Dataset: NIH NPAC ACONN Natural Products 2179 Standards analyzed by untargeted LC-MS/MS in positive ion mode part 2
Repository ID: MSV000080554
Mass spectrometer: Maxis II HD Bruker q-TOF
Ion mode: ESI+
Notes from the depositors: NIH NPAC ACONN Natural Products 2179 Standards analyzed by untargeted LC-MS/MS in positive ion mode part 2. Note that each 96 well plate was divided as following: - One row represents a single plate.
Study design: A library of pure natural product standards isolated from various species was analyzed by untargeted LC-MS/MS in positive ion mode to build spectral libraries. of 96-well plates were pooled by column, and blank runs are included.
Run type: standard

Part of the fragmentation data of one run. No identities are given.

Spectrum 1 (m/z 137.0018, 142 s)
pk 76.9981 5
pk 77.9867 30
pk 85.9820 6
pk 86.0036 39
pk 86.9920 86
pk 87.9284 12
pk 87.9940 5
pk 91.0353 5
pk 95.0083 100
pk 95.9979 81
pk 97.0015 18
pk 104.0138 53
pk 116.0047 18
pk 125.0121 10

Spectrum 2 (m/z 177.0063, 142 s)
pk 86.0030 30
pk 86.9950 12
pk 87.9943 7
pk 95.0090 100
pk 96.0051 26
pk 97.0038 8
pk 104.0140 41
pk 105.0124 10
pk 116.0046 24
pk 117.0022 14
pk 118.0011 8
pk 125.0117 9
pk 126.0110 8
pk 147.0048 9

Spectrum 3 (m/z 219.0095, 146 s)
pk 79.0160 6
pk 80.9885 6
pk 90.9484 9
pk 99.0029 13
pk 107.0105 5
pk 122.9821 6
pk 125.9710 5
pk 140.9960 11
pk 143.9844 35
pk 158.9547 17
pk 159.0063 100
pk 184.9856 6
pk 200.9958 7
pk 219.0102 9

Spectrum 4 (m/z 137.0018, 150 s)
pk 76.9995 3
pk 77.9648 3
pk 77.9881 12
pk 78.9963 3
pk 86.0036 13
pk 86.9921 43
pk 87.9986 8
pk 95.0081 100
pk 95.9979 41
pk 97.0052 10
pk 99.0032 5
pk 104.0120 27
pk 116.0043 19
pk 125.0120 6

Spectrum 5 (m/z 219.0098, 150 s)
pk 78.9939 7
pk 97.0082 14
pk 122.0155 9
pk 122.9836 8
pk 140.9971 20
pk 143.9283 15
pk 143.9819 38
pk 152.9693 10
pk 158.9560 37
pk 159.0068 100
pk 160.0097 8
pk 161.0049 20
pk 177.0195 15
pk 219.0075 14

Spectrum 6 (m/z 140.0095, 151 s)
pk 76.9587 13
pk 78.9954 24
pk 80.9926 33
pk 81.0186 10
pk 81.8692 12
pk 88.9927 22
pk 97.0068 100
pk 99.0034 55
pk 101.9939 11
pk 104.0115 12
pk 116.9648 10
pk 117.0100 29
pk 124.9648 43
pk 124.9931 11

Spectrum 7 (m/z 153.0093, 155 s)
pk 78.9956 44
pk 88.9925 12
pk 90.9771 14
pk 96.9815 12
pk 97.0069 100
pk 100.0044 11
pk 101.0120 29
pk 110.0170 12
pk 118.0179 12
pk 123.0073 16
pk 124.9875 14
pk 140.9829 24
pk 141.0136 19
pk 141.9871 31

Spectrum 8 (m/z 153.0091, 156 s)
pk 78.9957 40
pk 79.0194 16
pk 97.0074 100
pk 101.0143 12
pk 104.9963 19
pk 108.9896 23
pk 115.0185 11
pk 118.0165 20
pk 120.9889 16
pk 122.9674 21
pk 127.0010 11
pk 132.0121 12
pk 140.9791 37
pk 141.0158 19

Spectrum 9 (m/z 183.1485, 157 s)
pk 70.9582 14
pk 72.0791 100
pk 88.9666 9
pk 90.9460 17
pk 108.9576 17
pk 116.9075 19
pk 122.9954 13
pk 123.9912 26
pk 134.9198 57
pk 143.9912 14
pk 144.9850 15
pk 150.9502 11
pk 152.9299 38
pk 168.9625 13

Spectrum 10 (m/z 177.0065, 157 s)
pk 86.0023 29
pk 86.9984 15
pk 87.9973 7
pk 95.0085 100
pk 96.0039 33
pk 97.0043 12
pk 104.0139 56
pk 105.0121 7
pk 116.0060 16
pk 117.0034 20
pk 125.0091 9
pk 126.0100 9
pk 137.9992 5
pk 147.0060 12

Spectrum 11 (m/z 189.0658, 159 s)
pk 72.0813 33
pk 78.0137 17
pk 89.8926 26
pk 97.0058 12
pk 98.9880 28
pk 100.9404 14
pk 128.9863 20
pk 134.9791 100
pk 143.9388 42
pk 145.9374 13
pk 152.9899 38
pk 158.9619 31
pk 160.9504 15
pk 162.9442 17

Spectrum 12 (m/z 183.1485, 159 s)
pk 70.9541 26
pk 72.0805 43
pk 88.9684 25
pk 90.9479 29
pk 108.9593 17
pk 116.9087 57
pk 123.9924 24
pk 132.9251 17
pk 134.9199 100
pk 144.9915 12
pk 150.9358 13
pk 150.9537 14
pk 152.9285 34
pk 167.9530 17
